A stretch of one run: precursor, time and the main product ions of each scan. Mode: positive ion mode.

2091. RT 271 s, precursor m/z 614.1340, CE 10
over 60%: [287.0537,293.1296,308.0278,331.0972,331.1041,614.1325]
25 to 60%: [129.0524,223.9557,309.0315,331.0892,355.0688,406.9213,434.8795,448.8224,455.1268,456.4932,471.1109,567.6733]
5 to 25%: [59.0498,232.1221,339.0498,472.0816]

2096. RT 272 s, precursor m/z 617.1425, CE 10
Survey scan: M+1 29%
over 60%: [617.1391]
5 to 25%: [198.7806,325.0291,331.0968,343.9623,441.1358,560.7964]
up to 5%: [86.8923,116.0094,139.8408,141.1776,150.1369,166.8544,201.9503,309.0336,441.1242,453.8494,471.0891,516.8403,545.1635]

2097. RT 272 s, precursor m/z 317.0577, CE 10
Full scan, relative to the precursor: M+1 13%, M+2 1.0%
over 60%: [185.9159,208.0221,303.1835,313.0358]
25 to 60%: [70.0990,89.0785,146.1416,164.0370,205.9129,209.2410,217.0449,224.9543,254.1867,264.7891,267.0455,274.9168,279.2535,307.1310]

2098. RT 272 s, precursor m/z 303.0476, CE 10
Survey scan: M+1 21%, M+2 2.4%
over 60%: [303.0456]
25 to 60%: [154.0679,164.8834,215.0320]
5 to 25%: [53.9329,75.0915,122.0145,128.0055,134.0385,143.0473,149.9225,153.0322,172.9725,180.1395,195.1160,216.8756,222.8614,245.8275,246.0447,276.2706]

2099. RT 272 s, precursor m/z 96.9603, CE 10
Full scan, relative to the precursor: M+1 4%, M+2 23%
over 60%: [52.6787,54.5396,64.5777,66.9453,71.1008,83.0050,95.1915,95.3550]

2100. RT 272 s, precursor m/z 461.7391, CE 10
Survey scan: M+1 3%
over 60%: [73.0553,256.9082,303.0510,317.1578,458.3589]
25 to 60%: [86.0400,107.0922,121.1613,135.9075,136.1803,139.0452,216.1929,216.9535,220.0650,236.1999,240.1866,253.1912,261.1099,287.9716,310.8914,337.9248,444.1564]

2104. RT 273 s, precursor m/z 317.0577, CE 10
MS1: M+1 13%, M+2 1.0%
over 60%: [229.0511,317.0607]
25 to 60%: [50.9258,60.8860,67.0507,109.1397,111.8550,154.1682,203.9334,256.1458,256.2437,260.0316,286.8223,314.0907]

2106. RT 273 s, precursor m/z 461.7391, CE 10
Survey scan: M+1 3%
over 60%: [367.0723,399.1112,451.4919,461.7395]
25 to 60%: [69.0102,121.0993,155.8937,188.1875,265.7637,300.9955,304.9903,306.0442,374.9293,379.4238,395.2726,421.9107,431.1367]

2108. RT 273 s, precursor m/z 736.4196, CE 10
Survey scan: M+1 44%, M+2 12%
over 60%: [736.4211]
up to 5%: [155.0571,244.1420,256.0053,256.7934,261.7064,283.7924,309.9756,317.6791,546.9481,575.9987,589.5057,609.4433,628.4056,640.7484,647.0704,659.9160,664.8411,715.0618,716.8592,717.0554,726.2733]

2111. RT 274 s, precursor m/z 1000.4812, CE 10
over 60%: [549.9741,646.5811,685.5452,995.1573]
25 to 60%: [92.9722,100.9125,233.1721,251.0710,337.1725,403.8858,519.1232,674.3225,742.3536,756.4568,772.1000,823.1187,830.9514,892.4299,925.6581,942.1477,978.2731,988.5074]

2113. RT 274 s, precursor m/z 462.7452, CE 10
over 60%: [462.7462]
5 to 25%: [62.0046,86.9049,125.1675,171.9822,204.9609,258.8507,280.9940,303.0427,315.0517,317.0956,330.8658,344.2000,345.8643,360.8323,365.0988,374.2870,403.8575,425.0780,445.1266,446.2737,456.3166]

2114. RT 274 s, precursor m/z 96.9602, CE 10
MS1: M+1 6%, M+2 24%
over 60%: [65.4446,67.6409,76.8312]

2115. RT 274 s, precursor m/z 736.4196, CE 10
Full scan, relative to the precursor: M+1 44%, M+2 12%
over 60%: [736.4203]
up to 5%: [166.1200,303.1149,369.1952,375.4499,395.3121,558.1126,561.4207,565.7192,587.3771,605.5383,616.0475,638.8914,638.9351,671.1277,689.2521,695.0710,701.2036,719.4193,722.4207,731.0870,734.8506]

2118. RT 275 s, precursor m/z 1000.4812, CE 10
over 60%: [866.7681]
25 to 60%: [221.0738,227.2541,235.9917,236.0851,507.5115,542.2341,581.4849,606.5538,687.3885,688.1454,729.3721,737.7015,758.8885,764.6382,773.2179,844.0264,950.7088,968.1164]
5 to 25%: [108.9570,136.1064,248.8079]

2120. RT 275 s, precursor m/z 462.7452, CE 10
over 60%: [161.1342,462.7477]
25 to 60%: [99.0860,161.8000,172.0683,216.9599,303.0465,305.7613,306.2812,337.1607,344.0156,348.4113,384.9739,415.9612,432.4449]

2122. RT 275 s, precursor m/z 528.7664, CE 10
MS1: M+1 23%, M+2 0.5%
over 60%: [528.7679]
5 to 25%: [519.7575]
up to 5%: [57.9750,92.9830,97.0276,134.9483,141.0944,161.1278,237.1916,264.8174,365.0175,380.3330,411.6605,412.4171,431.2004,457.2132,457.6974,462.7479,463.0028,483.2174,520.7634,521.2574]

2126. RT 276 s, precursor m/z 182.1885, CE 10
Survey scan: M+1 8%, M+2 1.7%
over 60%: [92.8650,98.0109,100.8589,108.9114,125.8904,167.1107,182.1858]

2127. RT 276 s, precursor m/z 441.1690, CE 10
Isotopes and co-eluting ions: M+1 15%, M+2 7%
over 60%: [287.0378]
25 to 60%: [262.1505,287.0298,288.0370,353.0038,441.1732]
5 to 25%: [52.0604,93.8826,185.0802,198.2048,241.2915,266.2924,390.8317,412.6677,416.7685,417.3251,418.0641]

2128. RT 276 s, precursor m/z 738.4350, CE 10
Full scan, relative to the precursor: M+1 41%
over 60%: [738.4351]
up to 5%: [247.8280,251.1783,453.1059,468.2522,510.0749,551.1200,565.3365,565.4202,568.6657,584.3338,620.4652,623.0210,631.8289,657.3619,660.6609,670.8336,677.7852,689.1741,721.9171,735.2175,736.1509]

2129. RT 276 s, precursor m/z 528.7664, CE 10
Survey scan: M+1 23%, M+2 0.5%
over 60%: [528.7659]
5 to 25%: [519.7625]
up to 5%: [125.8364,144.0384,148.9378,215.1793,243.9165,280.7745,329.1615,405.0260,407.3543,417.7748,429.8020,437.7556,441.2094,442.8042,452.8446,457.2059,462.7490,471.7138,486.9535,520.7626]

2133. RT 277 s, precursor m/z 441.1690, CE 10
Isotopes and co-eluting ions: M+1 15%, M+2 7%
over 60%: [441.1644]
25 to 60%: [289.0522,357.9665]
5 to 25%: [86.0015,124.0289,127.1288,251.0363,339.6972,397.1896,421.9322]

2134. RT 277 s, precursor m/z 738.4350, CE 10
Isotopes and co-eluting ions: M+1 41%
over 60%: [738.4364]
up to 5%: [84.0797,410.3787,438.9768,458.3726,478.1183,513.0953,542.8989,550.7305,560.8615,607.9307,608.4113,629.5909,635.9025,641.3238,643.2306,652.8592,665.5964,679.0318,704.3820,730.0352]

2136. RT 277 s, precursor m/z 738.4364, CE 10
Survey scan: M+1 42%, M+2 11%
over 60%: [738.4363]
up to 5%: [115.0490,186.8270,225.7664,264.0034,300.8990,346.3116,351.3706,359.3268,414.2415,446.4260,450.7145,464.0735,466.2922,467.1964,473.7331,506.4585,572.0094,599.6362,618.2681,650.3120,692.7222]

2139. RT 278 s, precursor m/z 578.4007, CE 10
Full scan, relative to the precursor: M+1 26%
over 60%: [578.4028]
5 to 25%: [126.1265,364.0122]
up to 5%: [147.1155,200.8664,207.8322,225.1620,232.1267,255.2087,257.2108,324.9583,387.7878,416.9567,435.2671,435.2760,477.1601,490.0855,497.1617,560.3862,561.9577,572.7165,574.5432]

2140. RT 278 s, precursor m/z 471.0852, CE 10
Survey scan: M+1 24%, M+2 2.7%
over 60%: [471.0846]
5 to 25%: [147.1148,187.1404,236.8479,296.1020,299.1350,308.0235,309.0336,309.0688,311.1433,345.0072,387.9597,391.0329,454.7940]
up to 5%: [136.0464,196.9545,291.9617,310.0371,320.3230,415.9274,449.3075,457.2240]

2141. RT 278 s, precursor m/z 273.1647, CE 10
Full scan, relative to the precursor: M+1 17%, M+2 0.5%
over 60%: [273.1649]
5 to 25%: [91.0521,170.0813,212.0713,257.8886,261.9330]
up to 5%: [115.0533,129.9040,183.2245,220.2019,232.1233,267.9784]

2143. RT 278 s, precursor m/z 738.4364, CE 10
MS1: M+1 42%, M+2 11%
over 60%: [738.4369]
5 to 25%: [488.9463]
up to 5%: [166.1227,180.2188,266.8629,320.0682,331.7697,399.1267,457.2209,459.9203,552.1721,555.7417,563.9171,569.1384,588.7731,597.2971,624.4645,648.8505,663.8666,674.8712,687.7835,693.2659]

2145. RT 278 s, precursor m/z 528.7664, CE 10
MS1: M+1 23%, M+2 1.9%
over 60%: [528.7700]
25 to 60%: [311.0539,324.9962,343.6892,353.0246,407.1309,516.2457,520.3579]
5 to 25%: [120.0239,156.8499,188.7756,237.8685,238.9013,287.7817,322.0374,372.0668,403.0314,429.1742,527.1523]

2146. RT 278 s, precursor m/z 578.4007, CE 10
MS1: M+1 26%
over 60%: [578.3969]
25 to 60%: [243.0107]
5 to 25%: [63.0744,83.9555,117.9120,176.2037,209.1299,255.2069,316.2595,335.3698,338.7945,365.8546,433.3950,436.2731,439.1905,478.9016,514.5506,543.2572,560.3879,561.3875,562.8112]

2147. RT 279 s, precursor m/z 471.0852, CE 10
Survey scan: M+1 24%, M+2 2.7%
over 60%: [471.0833]
5 to 25%: [125.0996,189.9786,233.0933,235.0752,309.0340,310.0316,311.1240,333.7859,339.9705,357.2647,366.2366,385.0554,413.1473,437.4292,438.9387,439.2908]
up to 5%: [56.0618,79.9533,303.2564,310.0413,323.0675]

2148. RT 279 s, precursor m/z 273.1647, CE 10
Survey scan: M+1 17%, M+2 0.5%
over 60%: [273.1667]
5 to 25%: [157.1004,255.0759]
up to 5%: [133.0812,190.8621,202.0068,229.1006]

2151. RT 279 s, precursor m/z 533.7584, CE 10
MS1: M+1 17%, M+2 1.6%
over 60%: [533.7578]
5 to 25%: [432.9493,525.2529]
up to 5%: [85.0081,110.1035,123.9009,140.0352,274.1069,328.3393,347.0724,386.7109,409.2408,411.0324,423.1552,440.1088,452.4908,461.9566,501.9216,509.0881,520.5941,521.8028,529.0483]

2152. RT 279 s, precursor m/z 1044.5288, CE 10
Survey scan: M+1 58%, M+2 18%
over 60%: [1044.5306]
up to 5%: [68.9721,343.7932,388.8890,474.1153,579.4697,590.1613,667.2241,667.4863,676.8183,678.8340,756.6930,776.2659,794.6882,827.0464,847.9444,850.0313,924.6897,973.2312,991.6144,1022.4010,1034.0038]

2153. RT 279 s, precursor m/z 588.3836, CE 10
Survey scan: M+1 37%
over 60%: [588.3856]
5 to 25%: [570.3793]
up to 5%: [86.0287,110.1007,145.0988,159.1163,172.1152,232.0356,253.1925,254.1945,298.2517,365.9534,410.8389,442.1064,444.7422,498.8014,506.5812,536.1948,560.0281,570.3663,571.3843,574.3701]

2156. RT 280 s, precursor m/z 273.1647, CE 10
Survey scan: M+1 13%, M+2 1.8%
over 60%: [273.1643]
5 to 25%: [232.8265,235.9715]
up to 5%: [51.8949,54.0762,80.0508,133.9024,148.9075,157.0747,160.1749,192.0203,199.1134,213.1589,230.1405,233.0220]

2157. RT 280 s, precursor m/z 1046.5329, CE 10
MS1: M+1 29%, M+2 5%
over 60%: [1046.5365]
5 to 25%: [428.0114,476.0636,672.1194,799.4855,1044.5430]
up to 5%: [102.0321,173.0760,198.0716,198.0924,249.2936,433.9526,504.3384,528.7793,570.4592,585.9691,616.9374,738.9020,790.5140,822.4905,967.8308,995.9946]

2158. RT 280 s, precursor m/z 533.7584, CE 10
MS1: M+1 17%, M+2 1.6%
over 60%: [533.7585]
up to 5%: [97.0621,141.0652,145.0973,322.2428,324.6628,347.0805,365.6916,375.0362,416.8674,425.0507,433.8136,452.2106,466.9479,479.1317,486.3331,489.7147,493.9431,495.2169,507.7181,509.6672,524.7646]

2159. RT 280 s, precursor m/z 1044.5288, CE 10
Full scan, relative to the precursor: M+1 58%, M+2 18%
over 60%: [1044.5297]
up to 5%: [65.9175,157.1002,221.2429,320.9718,354.9128,614.9099,691.5612,762.1917,781.2422,808.8475,827.5325,846.0276,847.7530,851.8223,854.9591,858.3211,872.0334,875.8662,892.2291,926.8647,961.9791]

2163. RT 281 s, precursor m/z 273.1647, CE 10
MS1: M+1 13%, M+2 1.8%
over 60%: [273.1648]
up to 5%: [116.1177,127.8889,146.0175,166.1630,172.8575,176.8444,193.0151,231.9435,257.8059,269.7093]

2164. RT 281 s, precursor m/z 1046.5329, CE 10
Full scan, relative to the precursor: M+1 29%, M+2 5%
over 60%: [1046.5327]
5 to 25%: [83.8721,85.9266,143.0828,175.8327,223.8412,223.8674,287.9599,369.4435,489.7526,627.4001,782.2873,849.1796,856.5769,910.8515,924.6403,947.8311,954.4090,963.5239,1016.6633,1036.2712,1037.2535]

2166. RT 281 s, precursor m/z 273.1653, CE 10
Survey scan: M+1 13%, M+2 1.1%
over 60%: [273.1646]
5 to 25%: [246.1924]
up to 5%: [72.9127,74.9912,93.9105,99.9700,102.9732,103.9398,132.0764,165.0923,180.1976,181.0629,185.0424,188.8260,193.8747,196.0018,205.8076,209.1576,228.0504,239.9084,240.9174,257.8848]

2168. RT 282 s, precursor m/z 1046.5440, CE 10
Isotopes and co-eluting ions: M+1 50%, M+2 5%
over 60%: [1046.5414]
up to 5%: [105.0709,264.2139,357.8297,432.2989,453.2647,564.5934,566.6495,597.3160,600.2198,619.8035,679.3030,731.1460,796.5497,797.3846,804.2072,883.4183,903.1932,974.9778,975.6277,1038.4867,1043.0282]

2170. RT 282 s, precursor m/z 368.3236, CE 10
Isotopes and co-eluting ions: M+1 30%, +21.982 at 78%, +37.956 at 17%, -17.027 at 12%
over 60%: [280.2231,368.3194]
25 to 60%: [351.2979,352.3017]
5 to 25%: [173.8574,179.0328,182.9084,189.0194,193.8853,205.1573,251.1541,264.2316,279.2116,280.9913,281.0844,290.3109,298.2502,299.2598,318.1675,325.8373,351.3851,353.3066]

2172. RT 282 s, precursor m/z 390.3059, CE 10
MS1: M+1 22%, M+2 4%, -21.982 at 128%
over 60%: [390.3058]
5 to 25%: [230.9329,252.0765,269.0465,276.8211,287.3046,361.7594]
up to 5%: [73.0453,110.9281,156.8075,238.1689,308.0356,312.8142,326.9470,346.1816]

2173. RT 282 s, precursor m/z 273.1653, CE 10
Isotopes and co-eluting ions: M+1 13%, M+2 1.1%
over 60%: [273.1646]
5 to 25%: [188.0849,194.0351]
up to 5%: [77.9475,93.9695,98.9752,102.9802,132.9014,141.1728,161.9723,181.1434,192.9207,207.0332,232.8598,232.8770,243.0613]

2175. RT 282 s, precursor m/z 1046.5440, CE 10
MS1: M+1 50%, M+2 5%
over 60%: [1046.5419]
up to 5%: [211.0291,299.9395,315.2657,351.9955,572.8576,594.2332,620.0195,623.4683,655.2177,761.7875,763.2358,778.6494,818.0440,827.2411,894.1021,908.3104,996.0510,1003.2448,1012.3139,1037.6586,1043.9438]

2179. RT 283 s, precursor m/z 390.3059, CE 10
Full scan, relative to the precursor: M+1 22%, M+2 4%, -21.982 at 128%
over 60%: [390.3022]
5 to 25%: [55.0165,73.9650,81.0353,81.0885,138.9278,175.1754,251.1193,266.8279,269.8994,274.2504,286.6936,300.7226,309.0541,313.8160,314.8893,338.4037,343.4011,372.1124]

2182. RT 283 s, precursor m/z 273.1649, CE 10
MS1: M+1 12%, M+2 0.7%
over 60%: [273.1654]
5 to 25%: [84.9620,91.9092,169.9907,264.9434]
up to 5%: [57.9546,73.0489,79.8772,159.0815,183.7878,229.7733,264.8715,271.1654]

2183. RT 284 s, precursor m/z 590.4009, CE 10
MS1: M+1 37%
over 60%: [590.4004]
up to 5%: [62.0735,73.0897,92.0557,109.0880,134.8735,138.1255,161.1335,255.2086,270.9273,314.1372,327.1231,345.1098,353.8926,381.2952,421.8260,448.8510,468.1527,513.0305,534.8918,558.4460,572.3921]

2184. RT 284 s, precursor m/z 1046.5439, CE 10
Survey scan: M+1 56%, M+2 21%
over 60%: [1046.5458]
5 to 25%: [605.5316]
up to 5%: [118.0924,219.1770,288.2681,297.9838,366.6813,408.7153,428.3445,438.0937,597.4323,600.4924,733.6880,773.0848,799.6721,917.9974,935.3362,967.6537,1026.0953,1030.0452,1040.9343,1042.2063]

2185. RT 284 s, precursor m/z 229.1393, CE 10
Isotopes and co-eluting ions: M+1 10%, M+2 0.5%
over 60%: [229.1390]
25 to 60%: [109.1114,132.9027,173.0645,188.8116]

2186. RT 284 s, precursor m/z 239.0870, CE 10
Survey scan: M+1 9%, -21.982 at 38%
over 60%: [239.0841]
25 to 60%: [65.0598,105.0665,111.9063,114.9642,129.9707,239.0904]
5 to 25%: [157.9893,231.8970]

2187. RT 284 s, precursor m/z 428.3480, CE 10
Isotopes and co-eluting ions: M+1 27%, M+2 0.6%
over 60%: [428.3521]
5 to 25%: [60.9969,64.8872,173.0957,200.9884,244.1503,252.0414,273.2163,303.0313,307.8457,340.7239,346.8202,373.7325,393.0437,410.3357,412.3235,414.3279]

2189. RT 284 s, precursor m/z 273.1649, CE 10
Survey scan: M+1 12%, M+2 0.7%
over 60%: [273.1638]
5 to 25%: [113.9410,149.9768,150.9089,170.9028,192.9420,195.8818]
up to 5%: [56.0002,70.8888]

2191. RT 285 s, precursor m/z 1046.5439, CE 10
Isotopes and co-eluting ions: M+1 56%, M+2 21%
over 60%: [1046.5426]
5 to 25%: [843.1082]
up to 5%: [86.9501,97.0378,418.2324,423.4086,429.0904,434.2196,497.4542,589.3305,589.7559,602.5179,605.2028,649.1288,745.8331,776.3427,798.7728,879.6874,954.9833]

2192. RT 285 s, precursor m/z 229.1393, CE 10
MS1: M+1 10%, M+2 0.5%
over 60%: [181.0436,229.1412]
5 to 25%: [55.0533,71.9437,104.1419,120.9378,132.9757,164.8302,179.0782,186.1333,211.9162]

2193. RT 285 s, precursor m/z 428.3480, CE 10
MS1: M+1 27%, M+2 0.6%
over 60%: [428.3499]
25 to 60%: [96.9953,275.9694,340.9721,423.3086]
5 to 25%: [57.9450,71.0486,105.0706,110.9738,195.7969,271.9354,340.9884,346.1212,351.6885,407.7705]

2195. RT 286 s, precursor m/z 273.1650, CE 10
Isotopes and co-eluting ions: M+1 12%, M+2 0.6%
over 60%: [273.1649]
up to 5%: [96.8623,140.0616,144.0642]

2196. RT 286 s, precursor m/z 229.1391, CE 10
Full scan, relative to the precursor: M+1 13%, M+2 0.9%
over 60%: [229.1393]
5 to 25%: [67.9660,113.0228,166.9279,195.1490]

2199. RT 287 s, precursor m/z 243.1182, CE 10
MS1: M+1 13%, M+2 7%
over 60%: [243.1192]
25 to 60%: [164.9480,201.9855]
5 to 25%: [80.9590,101.0994,182.1124,197.0373]

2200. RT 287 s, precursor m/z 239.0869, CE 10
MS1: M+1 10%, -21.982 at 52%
over 60%: [239.0882]
25 to 60%: [98.9848,158.0687,193.2415,225.8599]
5 to 25%: [117.8527]

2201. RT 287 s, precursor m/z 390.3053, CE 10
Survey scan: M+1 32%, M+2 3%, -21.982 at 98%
over 60%: [331.2682]
25 to 60%: [168.1525,258.8272,264.9313,287.0492,333.7190,352.9806,353.7578,390.3006]
5 to 25%: [296.0342]

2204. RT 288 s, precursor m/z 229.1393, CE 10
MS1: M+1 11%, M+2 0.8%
over 60%: [229.1412]
25 to 60%: [221.0327]
5 to 25%: [64.9395,103.9588,137.9659,140.9963,143.9513,163.1370,174.9267,177.9053,178.0798,178.7834,192.8448,199.0846,200.0496,210.8855]

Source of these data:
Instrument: Waters SYNAPT G2-S
